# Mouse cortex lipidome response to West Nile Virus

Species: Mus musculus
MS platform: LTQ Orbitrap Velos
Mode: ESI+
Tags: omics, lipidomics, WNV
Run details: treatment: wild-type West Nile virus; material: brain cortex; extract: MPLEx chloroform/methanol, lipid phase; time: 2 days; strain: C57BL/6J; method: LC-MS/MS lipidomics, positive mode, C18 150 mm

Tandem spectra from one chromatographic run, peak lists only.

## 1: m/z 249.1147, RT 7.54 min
109.130;7
123.007;8
124.989;8
161.055;6
173.198;17
176.076;7
177.188;9
179.072;5
202.909;10
207.138;15
220.085;10
221.262;13
231.163;100
232.131;9

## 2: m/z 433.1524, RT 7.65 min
208.906;7
210.922;8
215.024;9
222.983;7
244.921;10
279.140;27
318.917;10
320.867;100
321.853;3
322.864;62
335.145;11
377.088;76
415.249;6
433.158;83

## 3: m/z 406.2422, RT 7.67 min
113.069;3
187.118;6
201.179;2
219.069;5
276.181;43
323.247;6
329.215;3
332.385;2
343.317;100
359.311;3
361.256;76
374.302;3
388.372;16
389.244;19

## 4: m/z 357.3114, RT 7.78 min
114.948;8
132.940;8
170.146;4
172.138;37
212.139;14
227.089;5
239.196;7
245.162;26
276.228;12
292.214;3
294.278;63
312.235;100
339.223;24
340.136;10

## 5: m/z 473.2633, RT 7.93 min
95.023;28
104.046;28
128.953;47
130.088;26
165.836;33
199.174;29
210.805;30
313.066;31
333.805;27
339.150;31
360.146;59
361.152;100
415.920;29
430.241;42

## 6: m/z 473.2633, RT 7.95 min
325.371;11
361.146;10
388.081;12
391.285;17
397.349;11
409.379;16
410.228;17
427.315;26
428.374;22
429.002;16
437.209;33
440.460;20
455.348;100
456.335;33

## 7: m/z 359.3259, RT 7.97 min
185.168;6
210.175;9
211.171;2
278.236;9
294.257;5
296.196;30
312.278;3
313.213;3
314.235;100
341.250;13
342.229;8

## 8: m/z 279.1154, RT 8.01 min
149.071;12
151.162;13
152.995;10
165.106;16
167.139;19
179.123;10
181.184;9
205.093;41
208.049;11
221.090;16
233.138;20
243.191;35
261.239;100
262.149;89

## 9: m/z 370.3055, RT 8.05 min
99.862;4
128.953;13
169.854;4
192.133;3
220.131;14
232.006;4
328.080;15
334.234;100

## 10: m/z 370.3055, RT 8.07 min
116.060;13
220.180;16
234.140;11
282.170;12
307.224;16
310.225;12
311.366;12
312.264;28
325.156;98
328.237;25
334.276;100
335.199;13
352.268;45
353.219;31

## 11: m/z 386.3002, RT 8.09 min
159.177;3
242.217;5
255.220;4
287.227;5
294.312;6
305.216;13
312.198;3
323.214;100
328.177;61
336.396;4
341.165;36
350.312;4
354.276;3
368.349;38

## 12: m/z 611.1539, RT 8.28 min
355.028;19
356.029;32
426.374;4
499.052;3
555.057;100
578.151;3
593.305;3
594.176;2
